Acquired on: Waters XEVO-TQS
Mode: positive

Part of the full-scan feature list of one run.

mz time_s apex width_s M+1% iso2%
129.750 451 4.4e6 12 - -
118.101 453 4.7e6 39 - -
98.068 459 5.4e6 71 - -
96.468 460 6.0e6 24 - -
96.276 460 5.6e6 84 - -
128.086 460 4.2e6 35 - -
143.063 460 4.2e6 20 - -
199.388 463 4.1e6 13 - -
102.100 465 4.6e6 17 - -
283.107 466 4.3e6 44 - -
117.845 466 4.2e6 63 - -
116.117 468 4.9e6 13 - -
300.580 469 5.1e6 135 - -
117.781 470 4.7e6 74 - -
190.747 470 4.1e6 15 - -
142.679 470 4.0e6 32 - -
282.787 471 4.4e6 25 - -
184.283 471 4.3e6 39 - -
282.851 471 4.2e6 26 - -
160.409 472 4.1e6 45 - -
194.076 480 4.2e6 6 - -
98.004 481 4.5e6 25 - -
142.871 481 4.2e6 30 - -
127.894 485 4.4e6 86 - -
301.092 489 5.2e6 70 - -
142.743 489 4.2e6 46 - -
118.037 490 4.4e6 169 - -
128.086 493 4.2e6 10 - -
163.353 494 5.2e6 105 - -
160.409 494 4.2e6 30 - -
144.792 494 4.1e6 15 - -
148.376 495 4.3e6 27 - -
181.211 500 5.0e6 58 - -
123.926 500 4.1e6 15 - -
98.132 501 4.9e6 83 - -
193.307 501 4.3e6 7 - -
102.164 503 6.7e6 7 - -
161.369 503 5.0e6 58 - -
97.876 504 4.6e6 49 - -
283.043 505 4.5e6 7 - -
282.851 505 4.5e6 39 - -
97.812 509 4.6e6 89 - -
142.231 511 4.3e6 19 - -
283.107 511 4.1e6 28 - -
282.787 513 4.5e6 27 - -
282.915 514 4.5e6 40 - -
118.998 515 4.7e6 16 - -
118.165 515 4.4e6 58 - -
177.306 515 4.3e6 19 - -
193.691 516 4.1e6 18 - -
282.531 517 4.5e6 25 - -
149.784 517 4.2e6 22 - -
117.845 518 4.5e6 33 - -
198.812 518 4.2e6 24 - -
103.956 520 4.7e6 26 - -
98.004 521 5.1e6 51 - -
194.076 522 4.1e6 38 - -
164.441 523 5.0e6 134 - -
143.127 523 4.1e6 50 - -
300.580 524 4.6e6 50 - -
194.140 525 4.2e6 20 - -
143.191 525 4.2e6 21 - -
193.884 527 4.3e6 37 - -
115.861 527 4.3e6 7 - -
300.452 533 4.7e6 78 - -
127.894 533 4.3e6 56 - -
177.306 534 4.1e6 27 - -
142.231 536 4.1e6 59 - -
300.516 537 5.8e6 27 - -
117.845 537 4.8e6 42 - -
301.092 538 4.1e6 30 - -
60.497 541 4.3e6 18 - -
127.958 545 4.9e6 67 - -
176.474 545 4.7e6 17 - -
142.679 548 4.4e6 74 - -
142.999 548 4.2e6 10 - -
142.743 550 4.7e6 24 - -
143.063 552 5.7e6 57 - -
161.497 552 5.5e6 208 - -
141.399 552 4.6e6 43 - -
149.976 553 4.8e6 11 - -
176.474 553 4.4e6 10 - -
145.048 554 4.2e6 20 - -
117.653 557 4.6e6 29 - -
218.782 557 4.6e6 35 - -
119.126 557 4.2e6 15 - -
283.107 557 4.1e6 14 - -
282.915 558 4.9e6 38 - -
121.430 562 4.5e6 55 - -
148.376 565 4.5e6 82 - -
184.283 567 4.6e6 22 - -
193.948 567 4.4e6 16 - -
199.388 569 4.3e6 10 - -
150.040 569 4.1e6 17 - -
193.691 570 4.2e6 13 - -
140.375 573 4.6e6 10 - -
117.909 573 4.1e6 50 - -
119.318 576 4.6e6 80 - -
218.717 579 4.7e6 46 - -
123.670 580 4.1e6 15 - -
